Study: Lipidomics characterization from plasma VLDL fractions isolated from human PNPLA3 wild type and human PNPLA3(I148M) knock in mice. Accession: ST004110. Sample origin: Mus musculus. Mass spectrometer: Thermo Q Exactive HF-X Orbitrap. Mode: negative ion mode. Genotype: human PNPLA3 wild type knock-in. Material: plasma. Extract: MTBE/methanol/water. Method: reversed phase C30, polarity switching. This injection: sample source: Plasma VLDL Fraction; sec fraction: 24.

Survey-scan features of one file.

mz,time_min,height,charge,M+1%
212.9789,4.79,6.3e4,-,-
208.0725,4.81,9.0e4,-,-
219.0984,4.84,8.1e4,-,-
227.0280,4.84,6.4e4,-,-
844.9486,4.85,7.3e4,-,-
247.1053,4.87,7.7e4,-,-
248.8272,4.87,7.4e4,-,-
636.8773,4.87,6.1e4,-,-
224.9480,4.88,1.2e5,-,-
576.8825,4.88,8.4e4,-,-
590.8978,4.88,7.4e4,-,-
250.9805,4.88,7.3e4,-,-
586.8378,4.90,9.1e4,-,-
227.9067,4.90,5.9e4,-,-
349.8735,4.91,7.4e4,-,-
554.9390,4.91,6.1e4,-,-
272.0508,4.93,6.9e4,-,-
508.3415,4.94,1.3e5,-,-
636.3508,4.94,8.3e4,-,-
492.8560,4.94,7.9e4,-,-
331.9732,4.94,6.8e4,-,-
514.8940,4.94,5.9e4,-,-
383.0799,4.96,5.9e4,-,-
356.8881,4.96,5.9e4,-,-
248.7300,4.97,7.6e4,-,-
244.0553,4.97,6.8e4,-,-
494.8526,4.99,6.7e4,-,-
508.8933,4.99,6.4e4,-,-
572.8210,5.00,7.1e4,-,-
506.8720,5.00,6.3e4,-,-
249.1168,5.02,7.8e4,-,-
346.8847,5.03,6.4e4,-,-
250.1601,5.05,7.8e4,-,-
212.9648,5.05,7.8e4,-,-
316.0962,5.05,7.3e4,-,-
573.8911,5.06,6.2e4,-,-
668.8424,5.06,6.1e4,-,-
480.3100,5.12,1.5e5,-,-
371.1190,5.12,7.2e4,-,-
552.9424,5.13,9.4e4,-,-
452.9228,5.13,6.7e4,-,-
472.9112,5.13,6.5e4,-,-
636.8777,5.13,5.9e4,-,-
480.9607,5.15,7.2e4,-,-
348.8825,5.15,6.4e4,-,-
224.9515,5.16,1.1e5,-,-
556.8709,5.22,8.2e4,-,-
522.9101,5.22,6.8e4,-,-
251.0917,5.24,7.0e4,-,-
514.8940,5.27,5.9e4,-,-
616.8700,5.28,1.0e5,-,-
346.9971,5.28,6.2e4,-,-
249.9640,5.28,6.1e4,-,-
656.8229,5.31,1.6e5,-,-
248.8308,5.33,7.2e4,-,-
542.8531,5.33,7.2e4,-,-
247.7948,5.37,7.3e4,-,-
540.9237,5.37,7.2e4,-,-
470.9129,5.39,6.6e4,-,-
249.0509,5.42,2.4e5,-,-
534.8662,5.42,6.0e4,-,-
249.2143,5.45,6.2e4,-,-
294.9541,5.48,6.1e4,-,-
393.9431,5.48,6.0e4,-,-
251.0917,5.48,5.9e4,-,-
572.8212,5.49,6.0e4,-,-
506.8715,5.51,6.6e4,-,-
316.9610,5.51,5.7e4,-,-
248.8308,5.54,8.1e4,-,-
346.8841,5.54,6.5e4,-,-
587.9066,5.54,5.8e4,-,-
472.9112,5.55,7.2e4,-,-
844.9477,5.56,6.3e4,-,-
522.9100,5.56,6.1e4,-,-
346.8597,5.59,6.5e4,-,-
229.0498,5.61,7.1e4,-,-
548.8828,5.61,6.2e4,-,-
312.9201,5.62,6.0e4,-,-
571.8935,5.62,6.0e4,-,-
204.9564,5.64,6.1e4,-,-
304.9143,5.64,6.0e4,-,-
572.8215,5.67,7.3e4,-,-
638.8129,5.68,7.6e4,-,-
347.8759,5.68,6.4e4,-,-
224.9517,5.70,1.1e5,-,-
486.9520,5.70,8.5e4,-,-
212.9789,5.70,6.2e4,-,-
346.9971,5.71,7.0e4,-,-
480.9607,5.73,6.2e4,-,-
248.8272,5.74,8.9e4,-,-
223.7977,5.74,6.2e4,-,-
576.8824,5.76,6.3e4,-,-
285.9091,5.77,8.8e4,-,-
212.8816,5.79,1.8e5,-,-
348.8586,5.79,1.6e5,-,-
508.8929,5.79,8.8e4,-,-
250.9805,5.79,7.0e4,-,-
362.8760,5.79,6.8e4,-,-
251.0917,5.82,5.8e4,-,-
219.0984,5.85,7.7e4,-,-
